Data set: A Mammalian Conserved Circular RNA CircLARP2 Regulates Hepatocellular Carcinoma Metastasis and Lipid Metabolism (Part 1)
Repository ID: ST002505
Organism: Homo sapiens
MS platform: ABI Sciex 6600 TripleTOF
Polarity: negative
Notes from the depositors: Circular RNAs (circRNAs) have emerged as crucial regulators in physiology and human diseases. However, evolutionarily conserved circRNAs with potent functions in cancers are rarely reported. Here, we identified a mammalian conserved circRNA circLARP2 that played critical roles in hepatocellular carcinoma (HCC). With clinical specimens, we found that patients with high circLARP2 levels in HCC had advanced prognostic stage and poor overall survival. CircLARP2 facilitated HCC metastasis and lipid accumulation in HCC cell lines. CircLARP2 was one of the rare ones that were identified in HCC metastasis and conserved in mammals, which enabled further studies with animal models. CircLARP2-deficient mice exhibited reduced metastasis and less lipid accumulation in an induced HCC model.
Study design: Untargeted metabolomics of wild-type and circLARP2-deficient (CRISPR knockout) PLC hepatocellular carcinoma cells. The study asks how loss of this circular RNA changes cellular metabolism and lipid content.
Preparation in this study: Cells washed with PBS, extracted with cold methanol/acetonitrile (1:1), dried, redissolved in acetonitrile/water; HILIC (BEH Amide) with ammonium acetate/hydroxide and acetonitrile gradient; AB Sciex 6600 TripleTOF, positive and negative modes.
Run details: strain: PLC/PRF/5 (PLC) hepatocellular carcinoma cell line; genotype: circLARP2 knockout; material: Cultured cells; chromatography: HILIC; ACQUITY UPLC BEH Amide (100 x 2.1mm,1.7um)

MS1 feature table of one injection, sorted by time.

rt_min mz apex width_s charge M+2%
12.05 831.6680 1.7e6 8 1 20
12.06 714.5473 1.2e7 10 1 12
12.06 1381.8622 8.3e6 7 1 36
12.06 820.5881 2.1e6 10 1 13
12.08 794.5739 3.2e6 7 1 -
12.08 800.6287 2.3e6 8 1 19
12.08 1335.8561 1.5e6 10 1 34
12.10 1466.9152 2.5e7 7 1 40
12.10 805.6492 2.0e6 7 1 23
12.12 892.6471 3.3e6 9 1 -
12.12 1355.8467 3.0e6 7 1 32
12.13 1002.7139 2.3e6 6 1 19
12.15 852.6603 2.7e6 8 1 16
12.17 843.6647 2.5e7 8 1 17
12.17 790.6004 6.5e6 9 1 -
12.17 783.6421 2.8e6 7 1 18
12.19 1263.8355 5.7e6 7 1 30
12.19 911.6543 2.2e6 8 1 13
12.20 842.6318 5.5e6 11 - -
12.20 875.6897 1.7e6 11 1 20
12.20 826.6451 1.6e6 7 1 -
12.22 818.6564 1.8e6 4 - -
12.24 816.6158 4.0e7 9 1 -
12.24 846.6270 8.3e6 12 1 16
12.24 740.5632 5.9e6 7 1 12
12.24 872.6420 4.9e6 9 1 16
12.24 796.5894 3.0e6 10 1 -
12.24 756.5941 2.9e6 10 1 -
12.24 884.6028 2.1e6 9 1 -
12.27 1219.8091 1.0e7 7 1 30
12.29 802.5788 6.0e6 7 1 -
12.29 1173.8038 4.3e6 8 1 30
12.31 778.5785 4.5e6 17 1 16
12.32 792.6156 2.6e7 10 1 13
12.32 1193.7937 3.9e6 7 1 26
12.32 732.5941 2.2e6 9 1 13
12.32 860.6018 1.6e6 7 1 13
12.34 752.5629 1.4e7 7 1 13
12.34 609.5599 2.9e6 6 1 9
12.34 612.5595 2.3e6 7 1 10
12.34 1147.7877 1.7e6 8 1 30
12.38 1178.7827 3.1e7 7 1 27
12.38 1132.7772 4.5e6 7 1 26
12.38 1246.7694 2.6e6 7 1 31
12.41 804.5942 7.2e6 7 1 17
12.41 843.6293 1.3e6 8 - -
12.43 818.6312 3.8e7 10 1 14
12.43 770.5735 1.9e7 8 1 13
12.43 758.6102 2.7e6 10 1 15
12.45 1152.7672 1.1e7 6 1 26
12.45 868.6473 2.7e6 9 1 -
12.45 886.6185 2.4e6 10 1 17
12.45 1106.7613 1.9e6 7 1 23
12.45 838.5614 1.5e6 8 1 16
12.46 894.6630 3.1e6 9 1 20
12.50 624.5597 1.6e6 7 1 11
12.53 702.5472 1.2e7 7 1 -
12.55 840.6603 3.1e6 7 1 13
12.57 844.6464 1.3e7 9 1 13
12.57 758.5735 4.0e6 8 1 12
12.59 796.5503 6.8e6 9 1 14
12.59 872.6866 2.5e6 7 1 20
12.60 728.5629 9.5e7 9 1 12
12.60 1458.1317 2.0e6 7 1 45
12.62 778.5786 4.2e6 7 1 -
12.63 1084.7164 1.8e6 6 1 25
12.65 1016.7290 3.5e7 7 1 23
12.65 970.7235 1.1e7 7 1 21
12.65 1541.2416 2.3e6 7 1 56
12.69 925.6664 6.4e6 13 1 -
12.69 704.5630 1.8e6 7 1 -
12.70 857.6784 3.3e8 9 1 16
12.70 797.6568 3.4e7 8 1 14
12.70 1670.3580 1.0e7 7 1 63
12.70 834.6258 1.5e6 9 1 16
12.72 944.7072 4.9e6 7 1 17
12.73 990.7132 1.4e7 8 1 22
12.77 754.5784 1.9e7 8 1 -
12.77 1644.3427 4.2e6 7 1 58
12.78 831.6630 1.2e8 8 1 14
12.78 771.6410 1.5e7 8 1 14
12.78 886.6574 1.3e7 14 1 19
12.78 1618.3262 1.7e6 7 1 62
12.80 860.6418 1.5e7 10 1 17
12.80 780.5943 3.4e6 10 1 17
12.83 899.6505 5.3e6 9 1 14
12.85 883.6947 1.6e6 12 1 18
12.89 912.6738 3.9e6 11 1 19
12.92 756.5891 2.4e6 19 1 13
12.95 1166.7830 3.7e6 7 1 27
12.95 993.6544 1.5e6 11 1 -
13.03 1018.7451 2.9e6 7 1 20
13.03 1494.9467 1.8e6 7 1 40
13.03 654.5625 1.5e6 6 - -
13.04 664.5913 1.7e7 7 1 11
13.04 772.5893 6.8e6 12 1 13
13.04 618.5853 2.5e6 6 1 -
13.06 742.5785 2.2e6 22 - -
13.06 846.6463 1.5e6 10 1 -
13.06 655.5659 1.4e6 7 1 16
13.08 808.6702 1.6e7 7 1 15
13.08 638.5754 1.6e7 7 1 12
13.08 922.6636 5.7e6 7 1 17
13.08 592.5695 2.4e6 7 1 11
13.08 848.6192 2.3e6 8 1 18
13.08 799.6085 2.1e6 20 - -
13.08 871.6614 1.9e6 7 1 14
13.09 854.6759 8.1e7 7 1 16
13.09 527.4488 2.1e6 7 1 -
13.09 992.7292 1.9e6 7 1 22
13.11 845.6472 2.1e6 13 - -
13.13 859.6939 2.4e7 9 1 17
13.13 799.6729 2.5e6 9 1 13
13.13 927.6818 1.8e6 11 1 17
13.15 828.6605 4.8e7 7 1 16
13.15 690.6070 4.0e7 7 1 12
13.15 1383.8778 1.2e7 8 1 37
13.15 644.6011 5.4e6 7 1 15
13.15 1451.8654 2.1e6 8 1 38
13.15 822.6046 2.0e6 7 1 -
13.15 707.5972 1.9e6 7 1 15
13.16 782.6545 1.0e7 7 1 15
13.16 896.6463 3.2e6 8 1 16
13.16 1337.8719 2.7e6 9 1 37
13.16 680.5782 2.2e6 8 - -
13.16 818.6322 2.2e6 9 1 39
13.16 1030.7449 1.4e6 7 1 22
13.16 758.5947 1.3e6 8 1 14
13.18 833.6788 9.2e6 8 1 16
13.20 681.5816 1.6e6 10 1 23
13.21 664.5913 1.6e7 7 1 11
13.21 618.5853 2.4e6 7 1 12
13.23 798.6052 4.1e6 20 - -
13.23 958.7234 2.9e6 6 1 19
13.25 871.6961 9.5e6 8 1 17
13.25 1004.7295 8.0e6 6 1 22
13.25 1036.7558 1.4e6 7 1 23
13.25 939.6846 1.4e6 8 1 18
13.25 1072.7171 1.3e6 6 1 19
13.28 768.5944 2.1e6 8 1 14
13.30 844.6475 4.4e6 12 - -
13.30 870.6632 1.7e6 17 - -
13.32 845.6793 4.9e7 9 1 16
13.32 785.6573 5.7e6 9 1 13
13.32 913.6673 5.7e6 10 1 17
13.32 981.6547 1.5e6 10 1 19
13.35 830.6107 1.3e6 6 1 42
13.37 1221.8248 1.6e7 7 1 30
13.37 1175.8194 7.2e6 9 1 27
13.37 1289.8123 2.6e6 9 1 32
13.39 1206.8147 2.2e6 7 1 28
13.43 666.6070 3.4e6 8 1 12
13.43 820.6473 1.8e6 12 1 -
13.46 1180.7983 4.5e7 8 1 28
13.46 856.6915 4.6e6 6 - -
13.46 640.5910 4.3e6 6 1 10
13.48 1248.7856 7.8e6 8 1 28
13.48 1134.7927 6.7e6 8 1 27
13.48 1170.7698 1.9e6 9 1 59
13.48 1316.7735 1.8e6 9 1 28
13.51 846.6614 4.5e6 8 1 21
13.51 710.6334 4.4e6 7 1 14
13.51 830.6763 3.5e6 6 1 15
13.51 664.6277 1.4e6 6 1 9
13.53 896.6789 1.5e6 10 1 -
13.55 678.6070 1.7e7 8 1 12
13.55 632.6012 2.4e6 8 1 12
13.55 695.5975 1.4e6 9 1 11
13.57 668.5785 2.9e6 8 1 35
13.59 868.6923 2.4e6 7 1 16
13.62 756.5944 1.0e7 11 1 14
13.62 652.5913 7.2e6 8 1 11
13.62 824.5822 1.9e6 10 1 15
13.66 1044.7610 3.7e6 7 1 24
13.66 910.6635 2.5e6 7 1 21
13.66 832.6490 2.0e6 7 1 39
13.67 842.6761 2.2e7 7 1 16
13.67 874.7029 5.0e6 7 1 18
13.67 796.6704 4.5e6 7 1 17
13.67 828.6968 1.6e6 7 1 14
13.71 847.6972 1.6e6 8 1 14
13.73 1086.7324 9.8e6 6 1 24
13.73 1008.7166 2.2e6 6 1 49
13.73 1154.7201 1.4e6 5 1 28
13.75 1018.7451 8.2e7 6 1 22
13.75 972.7390 2.7e7 6 1 20
13.75 885.7101 1.3e7 7 1 16
13.75 914.6894 9.8e6 9 1 19
13.76 940.7058 1.4e6 9 1 -
13.78 782.6099 4.7e6 8 1 16
13.78 888.6736 3.7e6 18 1 20
13.83 859.6943 2.8e8 9 1 17
13.83 799.6726 3.1e7 9 1 15
13.83 1674.3896 1.1e7 7 1 65
13.87 849.6653 1.5e6 15 1 -
13.87 1742.3778 1.4e6 10 1 60
13.88 989.6532 1.4e6 15 1 22
13.90 927.6820 1.1e7 15 1 19
13.93 680.6226 1.6e6 6 1 28
13.95 995.6694 2.5e6 8 1 18
